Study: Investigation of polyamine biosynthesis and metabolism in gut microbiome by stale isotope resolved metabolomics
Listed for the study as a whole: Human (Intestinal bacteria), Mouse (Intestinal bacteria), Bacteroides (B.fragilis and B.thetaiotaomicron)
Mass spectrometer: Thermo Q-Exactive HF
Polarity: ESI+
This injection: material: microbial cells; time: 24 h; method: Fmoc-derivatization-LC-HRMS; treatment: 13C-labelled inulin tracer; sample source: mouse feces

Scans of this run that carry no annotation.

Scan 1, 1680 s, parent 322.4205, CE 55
m_z = { 308.6607,131.9630,73.2387,63.6631,55.5359,53.6455 };
int = { 1.00,0.87,0.76,0.76,0.74,0.66 };

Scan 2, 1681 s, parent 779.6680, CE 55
m_z = { 256.6584,215.2287,159.6096,142.4289,63.7747,58.7344 };
int = { 1.00,0.65,0.80,0.63,0.70,0.56 };

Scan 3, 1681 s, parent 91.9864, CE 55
m_z = { 86.8281,83.2550 };
int = { 0.79,1.00 };

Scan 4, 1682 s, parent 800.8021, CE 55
m_z = { 314.7161,292.9521,190.8311,127.9691,79.9336,67.0964 };
int = { 0.90,1.00,0.99,0.83,0.98,0.86 };

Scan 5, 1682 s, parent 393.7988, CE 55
m_z = { 305.0947,271.5382,199.5081,114.5508,90.6348,81.7293,50.6278 };
int = { 0.92,1.00,0.92,0.87,0.87,0.89,0.75 };

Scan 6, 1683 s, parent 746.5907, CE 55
m_z = { 383.8888,354.3911,211.0351,200.7821,165.0833,147.0930,123.0960 };
int = { 0.79,1.00,0.75,0.76,0.72,0.84,0.83 };

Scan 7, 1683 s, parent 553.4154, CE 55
m_z = { 375.3570,357.2251,128.0085,92.9814,53.9142 };
int = { 1.00,0.99,0.98,0.91,0.73 };

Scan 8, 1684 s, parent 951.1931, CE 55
m_z = { 690.5026,561.5520,176.0105,171.2129,145.8882,145.8772,84.9750 };
int = { 0.90,0.92,0.67,0.82,1.00,0.95,0.69 };

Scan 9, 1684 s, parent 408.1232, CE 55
m_z = { 206.8652,92.9142,82.9347,69.5729,60.4485,53.8366 };
int = { 1.00,0.96,0.95,0.94,0.92,0.72 };

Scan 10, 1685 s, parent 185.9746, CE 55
m_z = { 123.9517,72.4962,64.6451 };
int = { 1.00,0.71,0.79 };

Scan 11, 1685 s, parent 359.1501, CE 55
m_z = { 268.3439,149.2062,115.1435,97.6882,93.6993,82.2942,68.6381 };
int = { 1.00,0.86,0.82,0.89,0.79,0.80,0.90 };

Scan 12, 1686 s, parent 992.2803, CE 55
m_z = { 497.0842,435.9083,434.8870,222.5182,204.6472,85.2730 };
int = { 1.00,0.86,0.93,0.82,0.85,0.71 };

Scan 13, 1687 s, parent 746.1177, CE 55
m_z = { 406.8033,379.4543,211.0327,147.8427,97.0825 };
int = { 0.95,1.00,0.78,0.95,0.93 };

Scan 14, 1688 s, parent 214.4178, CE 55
m_z = { 132.4916,132.0434,110.4447,88.2395,79.2508,78.1379,70.0313,64.2484,62.2499,53.1629 };
int = { 0.89,0.83,1.00,0.74,0.75,0.85,0.83,0.79,0.73,0.72 };

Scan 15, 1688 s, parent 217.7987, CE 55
m_z = { 166.4445,149.9955,107.6665,72.5540,59.6038,54.8588 };
int = { 1.00,0.75,0.72,0.75,0.62,0.60 };

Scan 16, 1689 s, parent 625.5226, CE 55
m_z = { 396.7344,253.8793,135.0244,124.7360,52.3435 };
int = { 1.00,0.84,0.90,0.81,0.67 };

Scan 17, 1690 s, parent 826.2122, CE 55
m_z = { 583.7820,90.0547,64.0560,58.0207 };
int = { 1.00,0.84,0.87,0.80 };

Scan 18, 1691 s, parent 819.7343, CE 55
m_z = { 737.9426,513.4535,140.0212,107.1037,91.9861,73.9876,73.9528 };
int = { 0.97,1.00,0.91,0.84,0.99,0.78,0.82 };

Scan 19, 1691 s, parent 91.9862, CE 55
m_z = { 83.2450,80.5629,70.2519,70.1964,60.2994 };
int = { 0.87,1.00,0.80,0.76,0.81 };

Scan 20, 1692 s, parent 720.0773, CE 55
m_z = { 484.9490,480.4038,375.0083,124.0470,118.9773 };
int = { 0.90,0.84,0.91,0.86,1.00 };

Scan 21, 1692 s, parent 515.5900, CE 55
m_z = { 415.9355,365.9188,244.7447,211.6289,154.4814,104.6762,75.1362,64.6912,58.4623 };
int = { 0.89,0.82,0.73,1.00,0.74,0.78,0.65,0.72,0.79 };

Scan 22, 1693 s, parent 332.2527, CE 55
m_z = { 180.4951,136.6123,132.2505,86.4670,64.1109,52.3680 };
int = { 0.90,0.99,0.88,0.89,1.00,0.89 };

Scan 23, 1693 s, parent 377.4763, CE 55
m_z = { 364.3613,267.1134,171.0565,136.1055,112.0798,95.9198 };
int = { 1.00,0.90,0.83,0.92,0.90,0.79 };

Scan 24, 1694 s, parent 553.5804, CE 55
m_z = { 408.0588,148.0358,119.9414,94.9320,90.1069,57.9931 };
int = { 0.91,1.00,0.82,0.88,0.88,0.73 };

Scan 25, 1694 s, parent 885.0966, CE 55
m_z = { 698.9167,498.5988,330.0240,167.1855,119.1625,95.1163 };
int = { 0.88,0.94,1.00,0.79,0.85,0.81 };

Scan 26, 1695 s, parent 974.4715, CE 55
m_z = { 884.1126,871.2175,726.6631,397.8882,148.0973,84.0897 };
int = { 0.87,1.00,0.90,0.76,0.78,0.58 };

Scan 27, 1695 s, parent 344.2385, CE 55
m_z = { 242.8277,168.0807,144.1478,132.8828,92.9985 };
int = { 0.75,0.73,0.98,1.00,0.71 };

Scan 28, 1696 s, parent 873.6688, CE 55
m_z = { 306.8229,111.3639,97.4589,67.2987 };
int = { 1.00,0.83,0.83,0.71 };

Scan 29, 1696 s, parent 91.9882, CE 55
m_z = { 87.1584,83.6091,63.0914,54.0545,51.6637 };
int = { 1.00,0.92,0.92,0.83,0.82 };

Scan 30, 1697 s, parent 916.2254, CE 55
m_z = { 759.3034,665.1313,597.7416,554.3721,539.8480,144.0814,107.9721 };
int = { 1.00,0.96,0.90,0.95,0.83,0.75,0.74 };

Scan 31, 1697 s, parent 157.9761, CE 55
m_z = { 154.4104,151.1787,128.7647,121.3156,102.4884,73.3705 };
int = { 1.00,0.91,0.94,0.94,0.99,0.95 };

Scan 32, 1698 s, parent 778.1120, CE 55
m_z = { 222.3711,158.7593,72.4757,68.7048,66.2988 };
int = { 0.93,1.00,0.83,0.76,0.86 };

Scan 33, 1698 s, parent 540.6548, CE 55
m_z = { 480.9966,383.3975,258.1365,228.1595,118.9247,90.0938,75.9244 };
int = { 1.00,0.88,0.92,0.97,0.75,0.86,0.79 };

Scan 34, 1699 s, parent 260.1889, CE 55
m_z = { 249.7489,228.5214,219.4479,163.4603,117.3463,60.9716,51.0086 };
int = { 0.83,0.87,0.87,1.00,0.76,0.71,0.76 };

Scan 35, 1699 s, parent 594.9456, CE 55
m_z = { 244.3886,195.5883,162.9846,152.7182,121.4518,114.8530,111.1466,92.4776,88.2011,61.1112 };
int = { 0.98,0.92,0.98,0.88,1.00,0.88,0.88,0.80,0.91,0.85 };

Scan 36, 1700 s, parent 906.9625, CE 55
m_z = { 524.2632,393.4604,334.5826,185.2811,151.4703,108.2175 };
int = { 1.00,0.91,0.96,0.91,0.89,0.80 };

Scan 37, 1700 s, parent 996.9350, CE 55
m_z = { 588.8594,320.6820,251.3325,197.4750,118.4534,89.3121,70.1690,70.0776 };
int = { 1.00,0.96,0.75,0.79,0.84,0.67,0.75,0.69 };

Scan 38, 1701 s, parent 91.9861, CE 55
m_z = { 77.6761,61.1946 };
int = { 1.00,0.98 };

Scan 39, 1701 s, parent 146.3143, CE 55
m_z = { 106.7153,96.2483,93.0199,71.2922,70.8637,70.6641,70.2107,56.2658,53.5815 };
int = { 1.00,0.75,0.74,0.85,0.73,0.83,0.73,0.75,0.66 };

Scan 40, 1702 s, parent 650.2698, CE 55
m_z = { 235.2567,100.7381,68.2501,67.2734 };
int = { 0.99,0.95,0.93,1.00 };

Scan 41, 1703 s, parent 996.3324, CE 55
m_z = { 588.2689,340.3468,339.3127,269.7378,264.9368,118.8342,108.9579,82.8880 };
int = { 0.91,0.85,1.00,0.86,0.84,0.83,0.84,0.79 };

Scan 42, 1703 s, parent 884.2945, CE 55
m_z = { 426.4094,395.8589,364.3156,337.9353,322.3138,207.0335 };
int = { 0.88,0.93,1.00,0.83,0.81,0.78 };

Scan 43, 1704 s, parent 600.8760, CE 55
m_z = { 178.9345,129.1695,122.0481,55.0419 };
int = { 1.00,0.95,0.99,0.83 };

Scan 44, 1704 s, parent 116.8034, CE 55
m_z = { 96.3425,86.9230,76.4824,55.0871,53.2166,51.5946 };
int = { 0.90,1.00,0.85,0.91,0.83,0.91 };

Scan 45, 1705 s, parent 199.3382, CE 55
m_z = { 165.8397,128.2715,77.6791,73.2226 };
int = { 0.94,0.72,1.00,0.87 };

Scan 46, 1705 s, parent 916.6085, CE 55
m_z = { 797.0820,777.5784,629.0004,292.1551,252.9476,190.0962 };
int = { 0.87,0.82,0.84,0.74,1.00,0.87 };

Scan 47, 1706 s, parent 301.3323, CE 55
m_z = { 233.1936,177.2425,169.3905,81.7250,74.3080,67.0511,53.5822,53.2488 };
int = { 0.97,1.00,0.88,0.97,0.98,0.81,0.75,0.81 };

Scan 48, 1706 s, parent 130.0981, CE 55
m_z = { 51.5174 };
int = { 1.00 };

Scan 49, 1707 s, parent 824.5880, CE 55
m_z = { 325.4473,255.1770,107.7541,92.6444,85.5456,75.3062,59.6528 };
int = { 1.00,0.97,0.99,1.00,0.90,0.92,0.79 };

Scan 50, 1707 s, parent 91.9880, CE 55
m_z = { 87.5930,55.7632,53.6098,53.2110 };
int = { 1.00,0.81,0.61,0.71 };

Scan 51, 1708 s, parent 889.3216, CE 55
m_z = { 615.6866,344.7242,246.7400,241.2060,232.9331,194.9055 };
int = { 1.00,0.96,0.88,0.83,0.85,0.95 };

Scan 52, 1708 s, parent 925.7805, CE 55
m_z = { 737.8704,501.7840,345.2387,273.0344,236.9786,120.8582,104.1388,67.9284 };
int = { 0.80,1.00,0.79,0.86,0.90,0.75,0.78,0.75 };

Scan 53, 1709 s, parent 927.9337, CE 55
m_z = { 412.3319,209.4174,203.3764,147.1781,131.3835,95.5482,94.7034,78.9998,67.1012 };
int = { 0.99,0.96,0.97,1.00,0.91,0.86,0.80,0.81,0.86 };

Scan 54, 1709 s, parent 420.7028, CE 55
m_z = { 405.9341,241.4473,135.9399,84.7585,81.7701,67.5962,66.7116,62.2461,53.1396 };
int = { 0.99,1.00,0.94,0.98,1.00,1.00,0.92,0.79,0.83 };

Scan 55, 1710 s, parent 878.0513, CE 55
m_z = { 759.2820,707.2898,632.0054,631.9042,561.8606,516.7798,398.1382,364.7278,349.8645,218.9434 };
int = { 0.93,0.92,0.94,0.96,0.93,0.95,0.92,1.00,0.95,0.94 };

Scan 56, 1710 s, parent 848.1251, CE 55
m_z = { 632.5327,482.8789,213.0998,73.6668,70.3487,59.5058 };
int = { 1.00,0.85,0.81,0.72,0.73,0.77 };

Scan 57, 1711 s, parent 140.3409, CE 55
m_z = { 103.0303,84.3736,79.2026,60.1558 };
int = { 0.76,1.00,0.87,0.65 };

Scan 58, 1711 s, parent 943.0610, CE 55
m_z = { 795.6524,744.5671,618.7980,431.8600,401.0595,172.1927,119.9749,102.8637 };
int = { 1.00,0.78,0.85,0.86,0.77,0.93,0.71,0.73 };

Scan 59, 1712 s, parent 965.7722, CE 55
m_z = { 230.9139,185.8540,103.2777,95.3582,87.3129,78.4191,75.5257 };
int = { 0.89,0.85,1.00,0.79,0.92,0.80,0.73 };

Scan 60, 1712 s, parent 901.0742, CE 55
m_z = { 880.3090,737.2764,639.2947,458.2850,374.7720,294.9092,283.2605,264.7856,165.0652,94.0382 };
int = { 0.95,0.95,0.79,0.85,0.82,1.00,0.93,0.75,0.85,0.80 };

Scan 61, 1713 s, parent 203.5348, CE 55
m_z = { 145.1787,126.9613,111.6319,62.4277,60.0635,56.5461,52.2477 };
int = { 0.87,1.00,0.82,0.77,0.81,0.71,0.62 };

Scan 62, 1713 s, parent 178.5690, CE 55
m_z = { 151.0569,113.1827,62.1689,58.6456,56.5113,50.3006 };
int = { 1.00,0.89,0.93,0.88,0.99,0.85 };

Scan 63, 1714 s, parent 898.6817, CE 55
m_z = { 788.5695,238.2167,213.6154,102.7500,67.3643,66.9122 };
int = { 0.99,1.00,0.92,0.81,0.82,0.73 };

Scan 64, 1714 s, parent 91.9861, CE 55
m_z = { 85.3771,81.6985,78.9513,61.6404,50.4932 };
int = { 0.85,0.83,1.00,0.78,0.79 };

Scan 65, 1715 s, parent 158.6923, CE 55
m_z = { 155.3767,119.6550,72.5186,68.4042,62.9508,56.2382 };
int = { 1.00,0.81,0.83,0.88,0.95,0.73 };

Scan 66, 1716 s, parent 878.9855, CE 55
m_z = { 494.1638,144.2959,121.5206,104.5189,96.4358,64.9674 };
int = { 0.88,0.82,1.00,0.68,0.72,0.69 };

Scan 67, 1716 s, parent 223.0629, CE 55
m_z = { 149.6635,123.7406,120.3706,98.3443,73.2365 };
int = { 0.97,0.91,1.00,0.98,0.90 };

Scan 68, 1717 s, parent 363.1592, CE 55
m_z = { 240.6254,136.5899,64.4711,61.9810,57.2547 };
int = { 1.00,0.94,0.79,0.74,0.81 };

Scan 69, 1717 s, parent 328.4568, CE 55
m_z = { 233.7823,103.0389,73.6281,73.5107,68.4608 };
int = { 1.00,0.79,0.76,0.74,0.74 };

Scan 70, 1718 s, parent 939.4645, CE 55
m_z = { 383.3980,232.2004,190.1417,165.0829,151.9432,114.0915,113.8998,101.0313 };
int = { 1.00,0.97,0.96,0.97,0.83,0.84,0.86,0.82 };

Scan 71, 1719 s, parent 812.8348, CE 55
m_z = { 624.7857,522.6181,278.1575,159.2093,104.1118 };
int = { 0.97,1.00,0.96,0.83,0.71 };

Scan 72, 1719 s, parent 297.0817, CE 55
m_z = { 281.1831,114.9251,85.8905,81.9057 };
int = { 1.00,0.97,0.84,0.95 };

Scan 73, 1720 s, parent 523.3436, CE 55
m_z = { 353.6354,283.9435,275.5565,205.3931,202.8928,116.4639,78.7876,68.2488,67.7358 };
int = { 0.90,1.00,0.97,1.00,0.85,0.79,0.84,0.97,0.77 };

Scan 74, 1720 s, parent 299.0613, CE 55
m_z = { 200.9312,162.0844,82.1552,63.7508,54.0361,52.1239 };
int = { 0.95,0.77,1.00,0.85,0.71,0.77 };

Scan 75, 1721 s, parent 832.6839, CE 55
m_z = { 692.0105,619.4387,481.3882,267.8761 };
int = { 0.88,1.00,0.97,0.94 };

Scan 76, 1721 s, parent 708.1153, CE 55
m_z = { 693.7759,388.4167,204.7975,188.9209,138.1324,91.0577,71.0723 };
int = { 1.00,0.95,0.83,0.96,0.87,0.76,0.76 };

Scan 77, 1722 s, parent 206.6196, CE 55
m_z = { 196.8495,154.8018,62.0006,58.0280 };
int = { 0.99,1.00,0.93,1.00 };

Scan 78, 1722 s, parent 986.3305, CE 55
m_z = { 287.9742,86.9619,84.8874,75.0442 };
int = { 1.00,0.93,0.92,0.89 };

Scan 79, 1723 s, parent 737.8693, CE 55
m_z = { 304.1095,265.5847,258.5432,210.1948,209.3038,128.6098,113.7845,85.2372,67.1544,66.1317 };
int = { 0.88,0.86,0.94,0.80,0.95,0.79,0.91,1.00,0.82,0.81 };

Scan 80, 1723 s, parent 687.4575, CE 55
m_z = { 483.1510,401.8311,268.2818,139.8617,76.0062,57.0505 };
int = { 0.98,0.98,0.98,1.00,1.00,0.77 };

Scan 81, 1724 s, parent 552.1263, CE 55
m_z = { 493.5180,398.3901,196.8312,120.0885,102.1333 };
int = { 1.00,0.96,0.94,0.88,0.92 };

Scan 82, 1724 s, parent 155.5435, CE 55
m_z = { 127.8260,87.4361,58.4079,57.9959 };
int = { 1.00,0.95,0.95,0.88 };

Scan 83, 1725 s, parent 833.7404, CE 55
m_z = { 469.4489,410.5388,275.4264,270.2469,158.4476,157.3164,153.5264,149.4904,124.6765,107.8617 };
int = { 0.98,0.98,1.00,0.87,0.94,0.96,0.86,0.88,0.87,0.84 };

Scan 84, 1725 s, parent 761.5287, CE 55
m_z = { 686.6490,558.5728,514.7111,141.9789,104.1088,73.9481,61.0788,57.8934 };
int = { 0.89,0.93,1.00,0.82,0.77,0.80,0.67,0.59 };

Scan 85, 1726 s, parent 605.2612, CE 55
m_z = { 453.7238,448.1028,174.8464,168.3261,130.6528,65.2618,60.1953,57.6885 };
int = { 0.81,0.79,0.94,1.00,0.93,0.81,0.64,0.72 };

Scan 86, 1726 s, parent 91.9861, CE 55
m_z = { 75.9389,71.8569,66.0079,64.6989,64.4153,59.3599,56.2818,55.1602,50.7359 };
int = { 0.84,1.00,0.82,0.82,0.89,0.93,0.90,0.74,0.82 };

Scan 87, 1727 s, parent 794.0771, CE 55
m_z = { 446.3346,335.2020,305.3097,154.1626,136.9857,130.8793,92.8565,69.0552,60.8893,56.9208 };
int = { 0.85,1.00,0.78,0.74,0.77,0.76,0.89,0.82,0.78,0.64 };

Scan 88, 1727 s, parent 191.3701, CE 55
m_z = { 97.8657,77.5735,70.9270,70.4166,52.1196 };
int = { 1.00,0.88,0.94,0.83,0.82 };

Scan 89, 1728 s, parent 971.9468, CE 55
m_z = { 703.1542,603.9455,374.1332,246.2752,103.1376 };
int = { 1.00,0.84,0.81,0.94,0.87 };

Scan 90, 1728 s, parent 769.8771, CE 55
m_z = { 592.8436,553.9400,457.8805,324.2206 };
int = { 1.00,0.88,0.92,0.93 };

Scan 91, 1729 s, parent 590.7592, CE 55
m_z = { 260.3702,252.6555,198.6038,171.0911,79.2522,58.6022,53.3006 };
int = { 0.96,0.91,0.83,1.00,0.78,0.73,0.96 };

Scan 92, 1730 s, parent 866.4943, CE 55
m_z = { 331.2368,210.1218,161.3413,138.7976,124.5813,88.8082,77.0686,75.5831,74.5738,70.6779 };
int = { 0.84,0.81,0.73,0.99,1.00,0.75,0.74,0.73,0.86,0.75 };

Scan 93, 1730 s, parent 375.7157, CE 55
m_z = { 352.7219,317.5989,204.4084,134.3021,90.6383,63.9746 };
int = { 0.81,1.00,0.75,0.90,0.79,0.65 };

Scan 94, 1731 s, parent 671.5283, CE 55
m_z = { 632.6487,624.8871,488.1765,191.0646,84.0299,51.0103 };
int = { 0.93,0.93,1.00,0.89,0.73,0.64 };

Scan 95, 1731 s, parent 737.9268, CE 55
m_z = { 586.7941,390.1111,340.3171,225.9045,90.9441,67.0685 };
int = { 0.97,1.00,0.95,0.93,0.80,0.88 };

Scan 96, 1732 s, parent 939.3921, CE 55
m_z = { 727.9836,510.1632,115.0444,85.9353 };
int = { 1.00,0.86,0.95,0.92 };

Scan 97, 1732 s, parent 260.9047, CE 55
m_z = { 111.9951,96.2943,94.0210,91.9877,88.2386,86.4760,56.4259 };
int = { 0.95,0.94,0.89,0.95,0.93,1.00,0.83 };

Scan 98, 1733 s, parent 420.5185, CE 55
m_z = { 255.2627,231.8285,209.0237,81.0413 };
int = { 1.00,0.94,0.92,0.82 };

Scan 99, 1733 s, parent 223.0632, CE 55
m_z = { 159.0909,117.0862,82.7907,55.2428 };
int = { 0.98,1.00,0.91,0.99 };

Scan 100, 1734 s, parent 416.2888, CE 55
m_z = { 318.3207,275.0121,221.9143,195.9620 };
int = { 0.91,1.00,0.91,0.74 };
